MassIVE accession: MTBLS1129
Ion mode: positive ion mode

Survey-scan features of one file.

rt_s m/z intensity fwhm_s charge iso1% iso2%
378 792.434 4.8e3 3 - - -
378 792.922 4.0e3 2 - - -
378 290.176 3.8e3 4 - - -
378 278.170 3.7e3 3 - - -
378 760.928 3.4e3 2 2 75 -
378 259.658 2.1e4 4 2 43 -
378 444.367 2.0e4 3 1 27 -
378 502.104 1.4e4 2 - - -
378 500.848 1.4e4 2 - - -
378 557.797 1.4e4 4 2 45 -
378 805.466 1.2e4 3 2 87 -
378 565.783 1.2e4 4 1 15 -
378 482.735 1.0e4 2 2 43 -
378 318.118 9.8e3 6 - - -
378 566.298 6.8e3 3 - - -
378 796.975 4.8e3 2 - - -
378 260.658 4.7e3 4 - - -
378 648.460 4.6e3 4 1 43 -
378 136.931 4.3e3 5 - - -
378 564.768 4.2e3 3 - - -
378 730.409 4.1e3 3 2 62 -
378 991.989 4.0e3 2 - - -
378 783.964 3.9e3 3 2 99 -
378 773.967 3.7e3 1 - - -
378 296.623 3.6e3 6 - - -
378 200.973 3.5e3 5 - - -
378 544.770 3.4e3 3 - - -
378 343.196 3.3e3 5 - - -
379 267.943 2.3e4 4 - - -
379 524.302 2.3e4 3 2 39 -
379 564.314 2.3e4 4 1 32 -
379 515.545 2.2e4 3 - - -
379 518.732 2.2e4 4 - - -
379 754.990 2.0e4 3 2 90 -
379 269.647 1.8e4 3 - - -
379 289.177 1.8e4 4 2 39 -
379 797.477 1.6e4 3 2 84 -
379 177.957 1.6e4 5 - - -
379 351.201 1.1e4 4 3 64 -
379 525.298 1.1e4 3 2 44 -
379 534.791 1.0e4 3 1 36 18
379 342.336 7.9e3 4 1 22 -
379 522.795 7.8e3 3 1 29 -
379 499.476 6.7e3 2 - - -
379 268.318 6.1e3 3 - - -
379 997.668 5.8e3 3 1 53 -
379 159.947 5.8e3 4 - - -
379 521.637 5.8e3 3 - - -
379 275.630 5.5e3 2 - - -
379 485.776 5.4e3 3 - - -
379 148.532 5.4e3 4 - - -
379 291.618 5.1e3 4 - - -
379 499.577 5.1e3 2 - - -
379 326.110 4.2e3 4 2 47 -
379 926.511 3.9e3 3 1 52 -
379 298.144 3.8e3 4 - - -
379 771.965 3.8e3 2 - - -
379 314.030 3.8e3 3 - - -
379 516.049 3.3e3 3 - - -
379 374.189 1.1e4 5 2 40 -
379 277.665 9.8e3 5 - - -
379 297.149 9.0e3 4 2 39 -
379 788.983 7.6e3 3 2 105 -
379 557.288 7.2e3 4 - - -
379 543.273 6.7e3 3 2 52 -
379 665.252 6.0e3 4 1 33 -
379 641.367 5.4e3 5 - - -
379 296.057 4.5e3 4 - - -
379 564.776 4.4e3 2 - - -
379 314.026 4.3e3 2 - - -
379 270.144 4.3e3 3 - - -
379 552.264 4.3e3 4 - - -
379 321.183 3.9e3 3 - - -
379 570.263 3.9e3 6 - - -
379 502.344 9.8e3 5 - - -
379 602.271 9.1e3 5 - - -
379 603.410 8.8e3 5 - - -
379 595.259 6.6e3 3 1 38 -
379 665.259 4.9e3 6 1 41 -
379 521.978 4.2e3 2 - - -
380 775.985 8.0e3 2 2 84 -
380 302.136 7.6e3 5 - - -
380 664.243 4.4e3 5 - - -
380 277.154 2.0e4 5 - - -
380 586.303 7.9e3 5 1 35 -
380 317.609 3.7e3 6 - - -
380 424.339 3.6e3 4 - - -
380 559.381 1.3e4 5 - - -
380 528.819 1.2e4 4 2 33 -
380 240.099 8.2e3 6 - - -
380 435.307 5.8e3 4 2 52 -
380 618.248 4.9e3 5 - - -
380 604.303 4.6e3 4 - - -
380 327.123 3.5e3 3 - - -
381 604.437 9.1e3 4 - - -
381 576.655 6.5e3 3 - - -
381 163.076 4.3e3 3 - - -
381 539.316 3.4e3 1 2 69 -
381 522.589 1.2e4 2 - - -
381 272.666 6.9e3 4 2 41 -
381 388.211 3.9e3 3 - - -
381 560.413 1.4e4 3 1 30 -
381 606.307 1.1e4 3 - - -
381 532.618 8.8e3 3 - - -
381 555.292 6.5e3 5 - - -
381 299.166 5.9e3 5 - - -
381 306.128 4.7e3 4 2 25 -
381 553.312 7.3e3 4 - - -
381 611.246 4.5e3 6 1 36 -
382 516.385 2.2e4 3 - - -
382 509.287 6.4e3 4 - - -
382 488.584 4.8e3 3 - - -
382 315.180 4.6e3 5 - - -
382 147.035 3.3e3 4 - - -
382 271.154 9.2e3 5 - - -
382 437.203 7.0e3 4 - - -
382 465.261 5.4e3 4 1 22 -
382 356.280 5.3e3 5 - - -
382 234.040 3.3e3 15 - - -
383 384.307 1.2e4 6 - - -
383 405.467 4.6e3 3 - - -
383 337.109 3.8e3 3 - - -
383 383.279 2.3e4 5 - - -
383 272.936 5.6e3 6 - - -
383 377.207 3.8e3 4 - - -
383 337.103 3.5e3 4 - - -
383 110.008 1.2e4 7 - - -
383 151.035 4.6e3 7 - - -
384 84.960 2.2e4 7 - - -
384 142.977 2.2e4 7 - - -
384 317.209 1.7e4 4 1 17 -
384 143.996 1.2e4 7 - - -
384 167.013 9.6e3 7 - - -
384 255.942 7.9e3 5 - - -
384 272.933 4.9e3 2 - - -
384 198.940 4.5e3 6 - - -
384 232.930 4.3e3 2 - - -
384 337.274 1.1e4 5 1 25 -
384 547.233 8.7e3 4 - - -
384 184.002 8.4e3 4 - - -
384 470.384 7.4e3 4 - - -
384 531.267 7.3e3 4 1 28 -
384 231.907 4.3e3 5 - - -
384 327.249 3.7e3 4 - - -
384 160.987 3.6e3 6 - - -
384 473.266 1.2e4 3 1 23 -
384 239.966 6.1e3 7 1 22 -
385 284.333 1.2e4 2 - - -
385 507.293 4.4e3 3 - - -
385 284.330 1.2e4 3 1 20 -
385 229.142 3.8e3 2 - - -
386 301.606 6.1e3 3 - - -
386 581.250 4.7e3 2 - - -
386 586.241 3.9e3 3 - - -
386 287.609 3.4e3 3 - - -
386 301.074 3.4e3 9 - - -
386 587.156 3.2e3 3 - - -
386 480.705 1.8e4 2 - - -
386 457.201 1.1e4 2 - - -
386 448.338 6.6e3 2 - - -
386 536.228 6.4e3 4 1 34 43
386 480.817 4.6e3 2 - - -
386 251.645 1.3e4 3 - - -
386 459.245 1.2e4 4 - - -
386 498.233 1.1e4 2 - - -
386 308.294 8.7e3 4 1 22 -
386 372.344 6.0e3 4 1 25 -
387 426.566 1.7e4 2 - - -
387 498.228 1.0e4 4 - - -
387 539.278 7.8e3 1 2 49 -
387 512.318 7.1e3 3 2 72 -
387 331.126 5.6e3 6 - - -
387 645.277 4.9e3 4 - - -
387 623.298 1.6e4 5 - - -
387 955.548 1.5e4 3 1 42 14
387 497.249 9.8e3 4 2 43 -
387 252.146 5.4e3 4 - - -
387 331.619 4.8e3 4 - - -
387 470.289 4.1e3 3 - - -
387 917.592 3.8e3 3 1 52 -
387 159.947 3.5e3 5 - - -
387 752.505 3.4e3 3 - - -
388 590.330 9.1e3 5 1 39 25
388 533.843 8.3e3 3 2 34 -
388 271.650 5.9e3 4 - - -
388 757.917 5.1e3 3 2 77 -
388 864.620 3.9e3 5 1 47 -
388 583.810 3.5e3 5 2 54 -
388 284.295 2.3e4 5 1 13 -
388 441.316 1.4e4 2 1 15 -
388 184.073 1.2e4 4 - - -
388 239.636 1.0e4 4 - - -
388 625.455 9.0e3 1 - - -
388 273.663 8.9e3 3 2 26 -
388 230.638 8.7e3 4 2 38 -
388 524.157 8.1e3 2 - - -
388 251.152 7.5e3 3 - - -
388 552.321 7.4e3 4 2 61 -
388 770.961 6.9e3 3 2 92 -
388 801.995 6.9e3 3 2 97 -
388 802.495 6.6e3 3 2 58 -
388 240.099 6.0e3 5 - - -
388 435.225 5.3e3 3 - - -
388 280.959 5.2e3 3 - - -
388 805.001 4.8e3 3 2 108 -
388 612.317 4.6e3 3 - - -
388 836.502 4.6e3 2 2 77 -
388 526.888 3.8e3 2 - - -
388 628.283 3.8e3 3 - - -
388 304.625 3.6e3 3 - - -
388 321.209 3.6e3 6 - - -
388 578.275 3.3e3 5 - - -
388 439.797 2.0e4 3 - - -
388 420.286 1.8e4 3 1 23 -
388 289.658 1.8e4 5 - - -
388 474.229 1.5e4 4 - - -
388 544.762 1.3e4 3 - - -
388 717.943 1.1e4 3 2 77 -
388 528.363 1.1e4 4 1 27 -
388 510.287 1.0e4 3 2 53 -
388 518.777 9.7e3 2 - - -
388 364.260 9.4e3 3 1 19 -
388 736.916 9.1e3 3 2 73 -
388 282.652 8.6e3 4 - - -
388 477.778 6.8e3 3 - - -
388 373.871 6.6e3 4 3 58 -
388 875.583 5.7e3 3 1 46 -
388 290.639 5.7e3 5 2 40 -
388 479.207 5.4e3 4 - - -
388 288.638 4.7e3 3 - - -
388 395.258 4.7e3 4 - - -
388 981.606 4.5e3 3 1 63 -
388 624.299 4.3e3 5 - - -
388 759.975 3.8e3 3 2 88 -
388 315.146 3.8e3 5 - - -
388 487.749 3.6e3 3 - - -
388 501.301 3.3e3 3 - - -
388 240.625 3.3e3 2 - - -
389 322.631 2.1e4 6 2 36 -
389 491.310 2.0e4 3 2 66 -
389 913.528 1.8e4 3 1 40 14
389 417.237 1.6e4 4 1 22 -
389 257.601 1.0e4 5 - - -
389 508.283 8.7e3 3 - - -
389 494.217 8.6e3 2 1 37 45
389 476.747 8.1e3 3 - - -
389 507.284 5.9e3 3 - - -
389 509.286 4.9e3 3 2 41 -
389 547.344 4.9e3 5 - - -
389 288.642 4.6e3 3 - - -
389 449.785 4.3e3 3 - - -
389 468.256 4.2e3 2 2 82 -
389 415.191 4.1e3 4 - - -
389 870.484 3.9e3 3 1 44 -
389 460.498 3.7e3 2 - - -
389 737.917 3.4e3 3 - - -
389 345.167 3.3e3 4 - - -
389 451.211 6.1e3 5 - - -
389 728.929 3.8e3 3 2 94 -
389 506.275 1.0e4 5 - - -
389 260.658 1.0e4 3 2 31 -
389 820.595 8.6e3 5 1 43 -
389 539.243 8.4e3 4 1 24 -
389 644.263 7.2e3 5 - - -
390 247.630 6.7e3 5 - - -
390 612.325 4.2e3 3 - - -
390 781.521 3.5e3 5 - - -
390 564.299 3.5e3 4 1 40 -
391 321.213 1.7e4 3 - - -
391 198.940 1.6e4 2 - - -
391 101.949 1.1e4 2 - - -
391 231.908 9.6e3 2 - - -
391 280.093 7.1e3 3 - - -
391 285.296 3.8e3 2 - - -
391 776.571 1.8e4 4 1 37 -
391 255.945 7.3e3 3 - - -
391 594.351 3.5e3 3 - - -
391 414.356 1.1e4 4 1 28 -
391 572.369 9.8e3 4 1 30 -
391 428.336 7.4e3 18 - - -
391 548.374 5.1e3 4 1 34 -
391 498.234 3.9e3 2 - - -
391 327.288 3.7e3 4 - - -
391 562.244 3.3e3 8 - - -
392 737.498 6.3e3 4 1 40 -
392 363.320 5.6e3 4 - - -
392 480.533 5.4e3 2 - - -
392 518.256 1.4e4 3 - - -
392 300.992 7.9e3 6 1 21 16
392 625.390 6.7e3 31 - - -
392 503.295 5.9e3 3 - - -
392 359.294 4.8e3 4 - - -
392 126.992 3.3e3 2 - - -
393 468.307 1.2e4 5 1 23 -
393 259.153 3.5e3 3 - - -
393 406.273 1.5e4 4 - - -
393 693.475 8.2e3 5 1 37 -
393 301.141 5.7e3 5 - - -
393 383.406 5.4e3 3 - - -
393 790.553 3.3e3 21 1 46 -
393 399.178 8.3e3 4 1 21 16
393 255.942 6.4e3 3 - - -
393 411.093 2.0e4 3 1 37 25
393 452.371 1.4e4 3 1 28 -
393 289.658 6.1e3 1 - - -
393 355.069 4.2e3 3 - - -
393 371.101 4.0e3 3 - - -
393 149.082 3.6e3 8 - - -
394 649.449 1.0e4 5 1 34 -
394 645.494 1.5e4 5 1 22 -
394 326.378 5.8e3 3 1 25 -
394 274.656 9.4e3 3 - - -
395 605.422 1.1e4 4 1 34 -
395 637.262 3.9e3 6 - - -
395 621.293 3.4e3 4 1 36 -
395 524.296 1.7e4 7 - - -
395 272.936 4.8e3 8 - - -
396 561.397 1.1e4 5 1 27 -
396 358.368 5.4e3 4 - - -
396 414.356 1.3e4 3 1 25 -
396 601.206 3.8e3 4 - - -
396 824.532 3.3e3 4 1 41 -
397 482.238 1.1e4 2 - - -
397 565.256 6.8e3 5 1 27 -
397 632.216 3.7e3 5 1 46 -
397 464.703 2.2e4 3 - - -
397 292.300 1.4e4 4 1 20 -
397 483.285 1.1e4 3 2 54 -
397 243.647 1.1e4 5 1 26 -
397 443.247 9.5e3 4 - - -
397 464.818 7.5e3 3 - - -
397 525.303 5.2e3 4 - - -
397 244.146 4.8e3 4 - - -
397 446.302 4.2e3 4 - - -
398 517.371 7.7e3 5 1 22 -
398 530.355 7.1e3 3 1 34 -
398 441.205 6.6e3 5 1 27 -
398 520.234 6.4e3 5 1 36 49
398 570.244 4.8e3 5 - - -
398 471.333 4.1e3 2 - - -
398 570.352 2.0e4 3 1 27 -
398 473.345 8.6e3 4 1 24 -
398 780.506 5.6e3 4 1 45 -
398 310.310 5.2e3 5 1 26 -
398 368.349 3.6e3 3 - - -
398 506.356 1.9e4 3 1 27 -
398 293.662 1.7e4 3 2 31 -
398 273.663 9.0e3 2 - - -
399 463.214 4.4e3 4 - - -
399 614.447 3.4e3 4 1 36 -
399 253.633 9.8e3 4 - - -
399 490.289 7.9e3 4 - - -
399 429.319 7.2e3 6 - - -
399 463.208 4.7e3 3 - - -
399 424.361 4.2e3 5 1 25 -
400 736.480 7.8e3 4 1 37 13
400 375.247 3.6e3 4 - - -
400 471.327 3.6e3 4 - - -
400 232.930 3.4e3 10 - - -
400 354.283 3.3e3 18 - - -
400 594.308 6.9e3 3 1 38 -
400 510.585 5.1e3 2 - - -
401 337.106 3.6e3 12 - - -
401 766.524 4.0e3 5 1 41 -
402 692.453 6.6e3 4 1 41 -
402 722.502 6.3e3 5 1 41 -
402 349.295 1.6e4 4 - - -
402 343.222 6.3e3 4 1 22 -
402 503.270 4.5e3 3 - - -
402 270.609 4.2e3 3 - - -
403 151.097 7.4e3 3 - - -
403 394.350 6.1e3 4 1 34 -
403 389.216 3.3e3 4 - - -
403 228.233 9.8e3 3 - - -
403 293.611 3.4e3 4 - - -
403 679.475 3.3e3 5 - - -
403 678.474 8.7e3 4 1 35 9
403 426.356 5.4e3 4 - - -
404 245.635 9.9e3 3 - - -
404 648.427 6.0e3 5 - - -
404 447.218 5.4e3 5 1 25 -
404 474.294 9.8e3 5 1 31 -
404 490.259 5.4e3 3 - - -
404 217.107 5.4e3 2 - - -
404 272.936 4.0e3 2 - - -
404 634.451 1.2e4 5 1 31 8
404 165.047 3.4e3 30 - - -
405 669.412 3.9e3 7 - - -
405 124.961 3.4e3 22 - - -
405 239.966 5.9e3 26 - - -
406 590.425 1.5e4 5 1 33 8
406 115.964 7.9e3 73 - - -
406 604.408 5.6e3 4 1 33 -
406 126.990 3.5e3 28 - - -
406 272.933 4.2e3 4 - - -
406 595.383 3.9e3 5 1 37 -
406 218.154 3.4e3 3 - - -
407 546.398 1.5e4 5 - - -
407 184.002 7.5e3 30 - - -
407 494.320 7.0e3 7 1 26 -
